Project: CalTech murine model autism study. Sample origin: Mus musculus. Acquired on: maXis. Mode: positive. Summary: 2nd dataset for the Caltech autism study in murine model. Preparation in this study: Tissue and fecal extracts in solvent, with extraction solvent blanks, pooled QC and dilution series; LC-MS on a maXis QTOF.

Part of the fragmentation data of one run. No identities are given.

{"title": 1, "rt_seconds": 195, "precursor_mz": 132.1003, "mz_values": [83.998, 86.096, 113.965, 132.101], "intensity_values": [8, 95, 7, 100]}

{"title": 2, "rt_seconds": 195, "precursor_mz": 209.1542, "mz_values": [86.096, 94.063, 118.053, 126.990, 139.005, 168.019, 168.078, 168.913, 209.152], "intensity_values": [11, 7, 10, 10, 10, 10, 22, 12, 100]}

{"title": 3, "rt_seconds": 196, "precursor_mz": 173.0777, "mz_values": [108.958, 109.102, 130.918, 131.912, 144.000, 149.937, 149.965, 155.972, 159.929, 167.981, 173.076], "intensity_values": [4, 7, 7, 5, 9, 22, 8, 5, 6, 6, 100]}

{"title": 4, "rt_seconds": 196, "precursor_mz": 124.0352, "mz_values": [90.947, 113.961, 124.037], "intensity_values": [11, 18, 100]}

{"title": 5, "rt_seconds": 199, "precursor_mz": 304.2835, "mz_values": [84.042, 122.078, 186.140, 192.852, 193.159, 205.018, 226.944, 238.045, 245.003, 250.875, 256.265, 288.217, 302.264, 304.287], "intensity_values": [5, 5, 5, 7, 5, 8, 5, 5, 7, 5, 27, 8, 5, 100]}

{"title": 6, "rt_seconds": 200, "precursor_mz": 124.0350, "mz_values": [80.049, 81.069, 99.950, 113.963, 124.038], "intensity_values": [50, 65, 100, 48, 94]}

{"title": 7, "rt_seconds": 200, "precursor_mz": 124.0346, "mz_values": [99.944, 100.029, 112.016, 113.964, 124.035], "intensity_values": [21, 32, 26, 16, 100]}

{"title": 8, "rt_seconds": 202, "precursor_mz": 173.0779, "mz_values": [108.909, 131.931, 132.891, 132.956, 137.960, 139.962, 147.938, 149.938, 150.012, 150.946, 153.960, 155.975, 167.952, 173.077], "intensity_values": [4, 12, 5, 6, 4, 4, 5, 26, 9, 6, 4, 5, 4, 100]}

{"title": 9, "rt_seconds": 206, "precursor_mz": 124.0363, "mz_values": [123.053, 124.041, 124.060, 124.084], "intensity_values": [100, 12, 11, 14]}

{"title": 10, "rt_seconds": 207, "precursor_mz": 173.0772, "mz_values": [125.967, 131.085, 131.928, 140.974, 144.086, 149.935, 149.961, 150.975, 167.937, 169.953, 173.078], "intensity_values": [10, 9, 15, 6, 5, 9, 13, 9, 5, 8, 100]}

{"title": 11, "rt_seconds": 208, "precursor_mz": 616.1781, "mz_values": [465.924, 467.017, 483.135, 497.151, 498.154, 499.155, 555.159, 557.162, 558.157, 595.392, 595.931, 614.165, 614.195, 616.180], "intensity_values": [6, 5, 6, 6, 21, 9, 7, 69, 18, 5, 5, 4, 5, 100]}

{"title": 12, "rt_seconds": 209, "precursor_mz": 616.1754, "mz_values": [86.097, 104.113, 201.015, 209.119, 393.987, 403.674, 497.140, 498.147, 499.148, 557.162, 558.175, 559.172, 614.175, 616.175], "intensity_values": [3, 3, 3, 3, 3, 3, 12, 24, 12, 36, 11, 4, 8, 100]}

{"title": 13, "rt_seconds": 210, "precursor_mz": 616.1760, "mz_values": [483.131, 484.139, 495.143, 497.138, 498.149, 499.155, 555.119, 555.162, 556.149, 557.159, 558.168, 561.621, 614.177, 616.176], "intensity_values": [3, 2, 2, 5, 22, 10, 2, 4, 3, 34, 14, 2, 9, 100]}

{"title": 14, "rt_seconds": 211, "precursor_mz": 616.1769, "mz_values": [243.148, 437.189, 471.689, 483.132, 497.141, 498.150, 499.149, 545.960, 555.170, 556.165, 557.164, 558.167, 614.181, 616.177], "intensity_values": [2, 3, 2, 2, 7, 23, 8, 2, 5, 2, 33, 11, 8, 100]}

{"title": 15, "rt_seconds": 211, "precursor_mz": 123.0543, "mz_values": [113.964, 123.055], "intensity_values": [13, 100]}

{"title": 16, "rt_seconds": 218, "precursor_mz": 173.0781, "mz_values": [131.927, 132.001, 146.062, 149.940, 150.942, 154.960, 167.997, 169.945, 173.078], "intensity_values": [6, 9, 7, 19, 11, 8, 10, 10, 100]}

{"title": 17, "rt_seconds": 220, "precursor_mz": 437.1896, "mz_values": [85.014, 112.046, 182.921, 195.040, 236.913, 251.123, 283.993, 290.829, 303.125, 367.190, 386.032, 391.144, 414.972, 437.194], "intensity_values": [13, 13, 11, 12, 10, 12, 11, 12, 15, 12, 13, 13, 11, 100]}

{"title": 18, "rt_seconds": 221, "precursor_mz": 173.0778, "mz_values": [85.945, 87.045, 109.104, 131.930, 131.948, 149.013, 149.938, 150.016, 155.963, 173.077], "intensity_values": [8, 7, 5, 13, 4, 5, 8, 7, 13, 100]}

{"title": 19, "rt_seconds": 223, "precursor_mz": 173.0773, "mz_values": [96.936, 101.026, 122.021, 127.084, 131.927, 151.935, 155.974, 173.077], "intensity_values": [10, 9, 15, 10, 7, 10, 12, 100]}

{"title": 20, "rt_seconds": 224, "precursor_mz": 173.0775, "mz_values": [131.017, 132.103, 149.939, 149.959, 150.018, 154.977, 154.997, 155.972, 159.073, 173.077], "intensity_values": [8, 6, 3, 6, 8, 5, 6, 6, 7, 100]}

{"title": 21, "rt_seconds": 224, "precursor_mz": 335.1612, "mz_values": [88.041, 127.111, 167.034, 171.136, 203.022, 227.192, 248.896, 272.167, 286.915, 290.187, 311.888, 315.091, 333.113, 335.164], "intensity_values": [14, 10, 8, 8, 8, 9, 17, 8, 18, 8, 9, 8, 13, 100]}

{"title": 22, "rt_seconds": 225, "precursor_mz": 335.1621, "mz_values": [162.937, 176.988, 193.118, 238.984, 268.057, 270.848, 277.081, 278.913, 290.821, 294.361, 298.085, 302.127, 333.207, 335.161], "intensity_values": [8, 8, 8, 9, 8, 9, 9, 9, 8, 9, 10, 9, 9, 100]}

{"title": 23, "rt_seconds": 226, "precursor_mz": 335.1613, "mz_values": [122.103, 141.954, 148.093, 177.986, 228.831, 247.949, 262.977, 268.135, 292.896, 301.144, 315.079, 315.145, 335.162], "intensity_values": [7, 11, 11, 12, 4, 9, 8, 6, 7, 8, 4, 6, 100]}

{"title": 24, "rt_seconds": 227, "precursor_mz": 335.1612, "mz_values": [175.887, 182.995, 186.034, 202.037, 233.874, 240.101, 251.029, 261.075, 264.026, 300.163, 311.951, 333.172, 333.198, 335.162], "intensity_values": [10, 18, 12, 12, 11, 11, 17, 18, 11, 24, 12, 10, 15, 100]}

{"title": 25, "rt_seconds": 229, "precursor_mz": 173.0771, "mz_values": [85.099, 128.068, 131.931, 132.104, 132.884, 137.962, 142.020, 149.939, 150.019, 150.064, 150.988, 151.940, 167.972, 173.077], "intensity_values": [8, 8, 19, 7, 6, 8, 9, 7, 9, 13, 7, 8, 8, 100]}

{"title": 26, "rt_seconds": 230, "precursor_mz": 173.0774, "mz_values": [131.928, 131.949, 155.973, 156.138, 163.972, 173.077], "intensity_values": [20, 8, 6, 9, 10, 100]}

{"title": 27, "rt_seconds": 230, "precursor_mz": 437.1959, "mz_values": [130.048, 224.012, 240.984, 251.076, 255.039, 283.030, 303.121, 319.195, 359.111, 365.408, 368.150, 417.238, 422.362, 437.192], "intensity_values": [6, 8, 9, 6, 8, 6, 10, 6, 10, 7, 11, 6, 7, 100]}

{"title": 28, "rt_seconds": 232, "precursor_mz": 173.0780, "mz_values": [84.959, 90.950, 130.930, 131.932, 132.958, 145.057, 149.940, 167.947, 167.969, 173.076], "intensity_values": [8, 6, 9, 8, 6, 8, 11, 8, 5, 100]}

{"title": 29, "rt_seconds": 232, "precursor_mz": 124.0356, "mz_values": [78.031, 80.050, 102.955, 113.017, 113.961, 121.028], "intensity_values": [94, 83, 61, 39, 67, 100]}

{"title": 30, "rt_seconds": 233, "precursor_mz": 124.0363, "mz_values": [96.041, 124.036], "intensity_values": [100, 56]}

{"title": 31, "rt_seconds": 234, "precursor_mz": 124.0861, "mz_values": [81.052, 105.041, 112.015, 113.963, 115.944, 117.957, 124.087], "intensity_values": [30, 57, 23, 41, 45, 50, 100]}

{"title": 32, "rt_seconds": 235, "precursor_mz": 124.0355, "mz_values": [80.046, 113.961, 116.969, 124.038], "intensity_values": [96, 62, 75, 100]}

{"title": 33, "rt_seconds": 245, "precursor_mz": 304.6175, "mz_values": [106.049, 113.067, 118.922, 136.931, 152.017, 172.950, 181.026, 184.076, 187.908, 190.962, 193.055, 198.877, 227.060, 261.106], "intensity_values": [60, 55, 74, 100, 52, 76, 55, 98, 57, 76, 50, 52, 50, 66]}

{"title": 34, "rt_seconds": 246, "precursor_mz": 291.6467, "mz_values": [79.055, 104.096, 113.960, 145.964, 154.940, 163.096, 177.048, 181.031, 184.073, 188.923, 240.098, 265.134, 274.101, 290.044], "intensity_values": [35, 37, 36, 29, 39, 32, 41, 36, 100, 48, 27, 35, 55, 49]}

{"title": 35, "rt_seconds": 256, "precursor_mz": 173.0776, "mz_values": [125.965, 129.995, 130.929, 131.947, 133.928, 149.933, 155.973, 173.077], "intensity_values": [10, 6, 6, 10, 9, 14, 4, 100]}

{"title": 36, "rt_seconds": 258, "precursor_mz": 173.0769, "mz_values": [102.949, 112.076, 131.927, 131.955, 148.972, 149.938, 155.972, 173.078], "intensity_values": [5, 8, 6, 11, 5, 12, 5, 100]}

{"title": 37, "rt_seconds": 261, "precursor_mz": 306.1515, "mz_values": [99.111, 130.045, 154.934, 167.025, 184.071, 184.931, 240.096, 255.125, 256.026, 276.268, 277.145, 286.159, 286.876, 304.160], "intensity_values": [45, 46, 43, 62, 71, 65, 63, 45, 97, 100, 91, 49, 54, 54]}

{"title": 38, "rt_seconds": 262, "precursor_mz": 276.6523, "mz_values": [104.106, 134.992, 147.990, 165.022, 170.915, 174.102, 178.054, 184.071, 185.067, 210.968, 228.984, 233.116, 234.999, 249.060], "intensity_values": [100, 47, 45, 52, 66, 45, 59, 48, 53, 50, 53, 48, 62, 43]}

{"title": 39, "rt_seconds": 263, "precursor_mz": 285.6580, "mz_values": [129.116, 142.956, 166.060, 167.108, 171.034, 184.072, 210.964, 229.983, 235.085, 240.112, 243.060, 258.024, 268.151, 277.145], "intensity_values": [46, 32, 44, 49, 37, 100, 60, 35, 59, 51, 38, 54, 51, 50]}

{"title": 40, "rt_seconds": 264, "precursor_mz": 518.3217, "mz_values": [104.107, 146.982, 158.040, 184.071, 313.276, 339.282, 459.247, 460.251, 461.262, 479.347, 515.316, 515.817, 516.325, 518.323], "intensity_values": [33, 7, 3, 33, 10, 4, 62, 16, 4, 4, 17, 6, 5, 100]}

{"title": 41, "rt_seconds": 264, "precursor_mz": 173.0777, "mz_values": [84.963, 87.046, 113.095, 131.011, 138.021, 151.939, 159.962, 173.078], "intensity_values": [13, 7, 11, 10, 11, 6, 13, 100]}

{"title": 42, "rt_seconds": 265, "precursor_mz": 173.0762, "mz_values": [116.997, 132.956, 134.022, 149.940, 149.958, 166.952, 167.971, 173.075], "intensity_values": [11, 12, 16, 7, 9, 9, 5, 100]}

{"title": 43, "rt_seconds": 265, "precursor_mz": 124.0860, "mz_values": [80.049, 124.089], "intensity_values": [52, 100]}

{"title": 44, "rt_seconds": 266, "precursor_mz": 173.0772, "mz_values": [115.053, 120.033, 122.016, 131.928, 143.971, 146.955, 150.939, 153.962, 156.978, 165.974, 173.076], "intensity_values": [17, 17, 10, 17, 9, 11, 11, 19, 9, 7, 100]}

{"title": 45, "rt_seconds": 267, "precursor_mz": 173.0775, "mz_values": [126.972, 131.930, 131.949, 135.963, 138.054, 142.959, 149.941, 150.014, 154.967, 162.944, 167.970, 173.078], "intensity_values": [10, 6, 8, 5, 9, 11, 8, 8, 17, 9, 6, 100]}

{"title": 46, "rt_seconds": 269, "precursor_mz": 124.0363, "mz_values": [94.051, 113.037, 113.963, 115.967, 124.038], "intensity_values": [97, 68, 71, 34, 100]}

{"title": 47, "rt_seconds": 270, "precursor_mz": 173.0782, "mz_values": [84.956, 112.047, 113.938, 116.972, 131.970, 132.007, 150.014, 152.041, 154.962, 155.977, 156.083, 156.973, 167.975, 173.079], "intensity_values": [8, 7, 8, 7, 9, 10, 7, 8, 7, 9, 9, 7, 7, 100]}

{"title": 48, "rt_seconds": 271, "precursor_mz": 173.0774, "mz_values": [132.013, 132.956, 149.945, 150.019, 155.974, 173.077], "intensity_values": [13, 7, 5, 20, 13, 100]}

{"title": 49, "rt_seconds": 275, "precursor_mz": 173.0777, "mz_values": [130.097, 131.929, 149.937, 149.956, 173.079], "intensity_values": [7, 10, 12, 13, 100]}

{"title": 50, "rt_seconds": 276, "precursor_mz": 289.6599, "mz_values": [81.067, 86.099, 157.014, 171.000, 181.021, 184.071, 198.995, 213.943, 214.061, 220.067, 240.101, 254.007, 255.998, 256.018], "intensity_values": [37, 34, 37, 31, 33, 44, 27, 31, 34, 28, 100, 30, 43, 34]}

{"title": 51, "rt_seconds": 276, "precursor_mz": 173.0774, "mz_values": [95.049, 131.929, 146.978, 154.969, 155.103, 173.078], "intensity_values": [10, 7, 9, 8, 7, 100]}

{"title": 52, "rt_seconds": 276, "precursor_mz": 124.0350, "mz_values": [80.050, 113.939, 113.965, 114.963], "intensity_values": [92, 100, 64, 64]}

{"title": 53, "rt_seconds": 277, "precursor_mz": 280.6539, "mz_values": [86.093, 104.111, 118.922, 149.004, 162.947, 163.011, 167.020, 167.045, 184.073, 192.954, 210.972, 260.122, 264.220, 272.150], "intensity_values": [18, 30, 23, 20, 19, 20, 22, 21, 100, 19, 32, 20, 18, 32]}

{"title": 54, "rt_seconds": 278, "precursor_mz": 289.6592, "mz_values": [104.107, 117.933, 121.101, 162.908, 184.073, 189.006, 240.097, 241.088, 247.090, 252.945, 255.997, 265.244, 277.149, 288.141], "intensity_values": [46, 20, 29, 21, 72, 20, 100, 24, 24, 25, 51, 34, 22, 21]}

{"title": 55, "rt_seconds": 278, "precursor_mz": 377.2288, "mz_values": [85.101, 86.100, 125.029, 152.101, 180.144, 181.125, 184.072, 228.157, 238.148, 246.887, 259.131, 274.111, 361.157, 377.224], "intensity_values": [7, 8, 9, 6, 13, 11, 98, 6, 8, 10, 7, 8, 6, 100]}

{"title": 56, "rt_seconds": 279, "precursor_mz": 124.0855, "mz_values": [83.061, 113.961, 124.088], "intensity_values": [40, 40, 100]}

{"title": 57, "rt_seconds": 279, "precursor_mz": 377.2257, "mz_values": [83.019, 129.067, 161.093, 184.073, 228.164, 228.979, 236.167, 290.150, 301.927, 325.227, 328.027, 331.242, 348.008, 377.227], "intensity_values": [7, 6, 6, 88, 7, 6, 6, 7, 6, 8, 8, 7, 7, 100]}

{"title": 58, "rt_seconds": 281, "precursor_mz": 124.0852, "mz_values": [84.960, 99.948, 112.017, 124.087], "intensity_values": [17, 31, 29, 100]}

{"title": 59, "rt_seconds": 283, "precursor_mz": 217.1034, "mz_values": [127.031, 128.061, 133.926, 174.953, 174.989, 175.952, 176.915, 194.983, 200.050, 217.103], "intensity_values": [11, 4, 4, 12, 8, 5, 5, 5, 3, 100]}

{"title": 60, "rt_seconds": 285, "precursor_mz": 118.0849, "mz_values": [116.969, 117.070, 118.061, 118.085], "intensity_values": [6, 9, 11, 100]}

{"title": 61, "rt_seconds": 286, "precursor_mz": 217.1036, "mz_values": [136.884, 136.931, 140.004, 143.074, 157.891, 169.951, 174.957, 180.134, 186.954, 217.104], "intensity_values": [5, 6, 7, 9, 5, 13, 13, 3, 7, 100]}

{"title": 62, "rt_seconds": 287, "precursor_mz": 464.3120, "mz_values": [98.103, 142.020, 177.092, 292.302, 293.297, 315.969, 361.218, 380.958, 385.013, 390.179, 415.761, 423.816, 446.297, 464.315], "intensity_values": [10, 9, 7, 24, 9, 7, 8, 7, 8, 8, 9, 10, 10, 100]}

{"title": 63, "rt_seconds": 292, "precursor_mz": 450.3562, "mz_values": [85.027, 86.034, 122.102, 123.120, 163.018, 163.109, 184.068, 188.098, 214.990, 310.704, 335.879, 358.083, 420.821, 450.360], "intensity_values": [36, 10, 9, 10, 8, 11, 13, 9, 11, 9, 12, 9, 10, 100]}

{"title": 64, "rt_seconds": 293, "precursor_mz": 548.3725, "mz_values": [124.998, 173.025, 184.072, 185.077, 232.915, 279.110, 334.016, 375.915, 433.737, 510.781, 526.997, 530.362, 539.493, 548.373], "intensity_values": [9, 7, 75, 12, 7, 6, 6, 6, 6, 6, 6, 9, 7, 100]}

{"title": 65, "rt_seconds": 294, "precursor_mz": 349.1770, "mz_values": [132.931, 133.934, 136.061, 153.058, 155.952, 176.923, 193.999, 214.046, 247.741, 259.048, 289.948, 304.887, 333.785, 349.176], "intensity_values": [8, 8, 12, 6, 7, 9, 8, 8, 11, 7, 8, 8, 8, 100]}

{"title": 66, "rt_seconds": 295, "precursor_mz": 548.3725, "mz_values": [104.108, 124.998, 146.100, 161.002, 184.073, 345.137, 417.396, 496.971, 499.926, 526.253, 526.989, 528.003, 536.991, 548.372], "intensity_values": [13, 11, 12, 12, 35, 13, 15, 12, 11, 11, 15, 15, 26, 100]}

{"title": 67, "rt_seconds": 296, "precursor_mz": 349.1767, "mz_values": [88.042, 172.950, 249.014, 273.128, 277.217, 292.118, 304.003, 308.933, 312.711, 313.181, 347.018, 347.195, 347.227, 349.178], "intensity_values": [4, 4, 5, 6, 4, 5, 8, 5, 9, 5, 4, 4, 7, 100]}

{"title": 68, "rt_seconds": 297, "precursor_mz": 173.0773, "mz_values": [110.978, 116.033, 123.102, 131.927, 151.939, 154.961, 155.139, 168.975, 173.077], "intensity_values": [10, 7, 6, 6, 5, 14, 7, 6, 100]}

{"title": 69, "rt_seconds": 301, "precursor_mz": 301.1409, "mz_values": [147.963, 162.912, 172.950, 212.239, 219.019, 235.891, 251.051, 260.919, 260.967, 279.833, 280.943, 282.240, 299.271, 301.142], "intensity_values": [9, 8, 9, 9, 12, 11, 10, 11, 10, 10, 8, 9, 8, 100]}

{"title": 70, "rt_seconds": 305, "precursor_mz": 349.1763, "mz_values": [80.951, 127.066, 136.058, 141.004, 169.045, 196.126, 203.031, 234.887, 235.044, 238.735, 287.999, 297.138, 329.084, 349.177], "intensity_values": [5, 5, 10, 7, 6, 5, 7, 9, 7, 7, 7, 5, 8, 100]}

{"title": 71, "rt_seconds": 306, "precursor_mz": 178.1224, "mz_values": [97.990, 104.058, 119.048, 131.001, 153.935, 155.978, 178.124], "intensity_values": [6, 7, 27, 4, 11, 5, 100]}

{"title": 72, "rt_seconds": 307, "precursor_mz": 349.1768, "mz_values": [80.942, 83.019, 168.062, 200.090, 211.127, 227.197, 253.273, 276.886, 279.001, 290.157, 299.713, 304.927, 305.036, 349.175], "intensity_values": [7, 6, 7, 9, 4, 12, 5, 4, 5, 7, 4, 4, 6, 100]}

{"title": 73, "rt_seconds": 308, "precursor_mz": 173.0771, "mz_values": [135.867, 137.963, 143.974, 146.102, 151.940, 154.968, 156.975, 162.976, 173.076], "intensity_values": [9, 5, 5, 6, 19, 11, 8, 10, 100]}

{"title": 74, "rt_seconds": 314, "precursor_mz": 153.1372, "mz_values": [131.972, 133.960, 134.017, 134.928, 153.138], "intensity_values": [16, 14, 12, 10, 100]}

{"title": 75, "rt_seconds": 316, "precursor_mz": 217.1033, "mz_values": [107.084, 118.071, 133.929, 150.962, 155.090, 169.990, 188.115, 217.105], "intensity_values": [6, 8, 11, 8, 14, 11, 12, 100]}

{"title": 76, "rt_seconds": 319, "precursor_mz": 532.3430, "mz_values": [149.101, 184.078, 355.181, 391.320, 392.325, 411.011, 413.272, 423.925, 464.715, 499.698, 514.327, 515.341, 529.016, 532.343], "intensity_values": [11, 41, 15, 24, 14, 12, 12, 15, 24, 11, 23, 10, 10, 100]}

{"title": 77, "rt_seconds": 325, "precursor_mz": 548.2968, "mz_values": [120.961, 170.024, 184.074, 247.188, 341.262, 341.308, 423.125, 446.260, 461.262, 473.792, 487.275, 526.991, 546.358, 548.294], "intensity_values": [10, 10, 13, 12, 12, 12, 12, 12, 33, 14, 35, 15, 32, 100]}

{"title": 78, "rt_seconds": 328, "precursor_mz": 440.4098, "mz_values": [85.064, 151.151, 283.264, 284.266, 300.296, 301.306, 323.814, 340.321, 348.097, 360.909, 385.369, 397.087, 400.746, 440.412], "intensity_values": [6, 5, 20, 5, 9, 5, 5, 11, 5, 5, 6, 6, 6, 100]}

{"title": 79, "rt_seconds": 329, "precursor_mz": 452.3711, "mz_values": [85.028, 123.082, 174.901, 180.108, 184.071, 249.906, 263.943, 296.907, 313.214, 332.818, 336.952, 347.911, 391.762, 452.373], "intensity_values": [18, 4, 10, 5, 5, 5, 5, 5, 7, 5, 8, 6, 6, 100]}

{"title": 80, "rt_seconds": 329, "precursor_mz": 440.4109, "mz_values": [142.022, 231.991, 283.260, 284.268, 314.102, 327.319, 340.323, 370.935, 382.101, 398.948, 403.838, 407.093, 425.841, 440.410], "intensity_values": [11, 13, 24, 14, 11, 13, 53, 10, 12, 17, 14, 12, 11, 100]}

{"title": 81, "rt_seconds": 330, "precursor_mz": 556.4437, "mz_values": [80.946, 89.058, 169.093, 367.144, 371.230, 399.858, 403.758, 425.844, 430.766, 479.982, 490.740, 530.843, 533.354, 556.440], "intensity_values": [12, 44, 9, 10, 34, 11, 11, 10, 12, 9, 9, 11, 11, 100]}

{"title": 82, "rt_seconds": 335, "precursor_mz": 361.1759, "mz_values": [86.989, 131.999, 136.927, 152.057, 197.094, 235.002, 282.279, 288.082, 305.023, 325.245, 329.152, 342.252, 343.250, 361.174], "intensity_values": [5, 6, 7, 8, 7, 10, 6, 10, 5, 8, 9, 6, 9, 100]}

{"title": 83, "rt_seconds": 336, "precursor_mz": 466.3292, "mz_values": [97.099, 117.087, 142.027, 209.878, 294.315, 312.324, 313.338, 328.872, 336.868, 344.020, 371.038, 411.026, 431.894, 466.330], "intensity_values": [14, 13, 17, 16, 22, 40, 13, 13, 14, 14, 16, 24, 14, 100]}

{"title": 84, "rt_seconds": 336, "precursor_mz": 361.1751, "mz_values": [163.079, 164.078, 177.115, 184.075, 187.906, 195.124, 214.930, 294.941, 317.009, 319.066, 319.931, 325.087, 336.399, 361.178], "intensity_values": [13, 8, 7, 7, 12, 9, 9, 8, 10, 7, 9, 11, 11, 100]}

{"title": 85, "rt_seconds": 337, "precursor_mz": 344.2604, "mz_values": [88.020, 130.076, 181.164, 202.891, 240.265, 254.941, 289.962, 298.248, 299.261, 304.932, 315.956, 327.234, 340.870, 344.259], "intensity_values": [10, 7, 7, 10, 14, 8, 7, 8, 12, 7, 8, 15, 8, 100]}

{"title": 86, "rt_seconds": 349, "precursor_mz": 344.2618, "mz_values": [97.101, 109.104, 135.000, 135.114, 163.075, 209.056, 240.235, 240.267, 298.257, 299.269, 329.260, 333.968, 342.290, 344.261], "intensity_values": [5, 7, 5, 5, 10, 5, 11, 13, 13, 5, 7, 5, 6, 100]}

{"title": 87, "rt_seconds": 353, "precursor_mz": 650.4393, "mz_values": [82.944, 86.101, 124.998, 133.972, 166.061, 184.072, 290.002, 329.184, 366.109, 501.345, 521.471, 562.673, 609.032, 650.442], "intensity_values": [6, 5, 5, 4, 4, 100, 4, 4, 4, 5, 5, 4, 4, 64]}

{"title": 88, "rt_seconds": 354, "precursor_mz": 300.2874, "mz_values": [83.083, 147.115, 189.087, 202.025, 203.019, 219.888, 236.899, 246.231, 252.941, 262.004, 282.280, 285.915, 298.341, 300.284], "intensity_values": [8, 14, 13, 14, 10, 15, 10, 10, 13, 15, 10, 9, 9, 100]}

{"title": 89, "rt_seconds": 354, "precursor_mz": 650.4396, "mz_values": [86.096, 124.997, 184.073, 185.076, 410.090, 461.207, 469.365, 534.120, 548.791, 582.703, 603.981, 629.053, 632.300, 650.442], "intensity_values": [2, 4, 100, 8, 3, 2, 3, 2, 2, 2, 2, 3, 3, 54]}

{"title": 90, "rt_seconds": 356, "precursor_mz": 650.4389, "mz_values": [115.041, 124.997, 152.071, 155.013, 167.989, 184.072, 185.076, 186.076, 351.241, 412.818, 463.902, 509.403, 619.315, 650.440], "intensity_values": [3, 4, 3, 3, 4, 100, 8, 4, 3, 3, 3, 5, 3, 60]}

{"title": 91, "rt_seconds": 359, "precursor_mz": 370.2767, "mz_values": [83.089, 85.101, 118.974, 175.035, 228.936, 229.200, 230.122, 261.918, 266.284, 269.949, 281.062, 365.789, 368.183, 370.278], "intensity_values": [13, 13, 12, 10, 12, 14, 11, 18, 43, 12, 13, 12, 10, 100]}
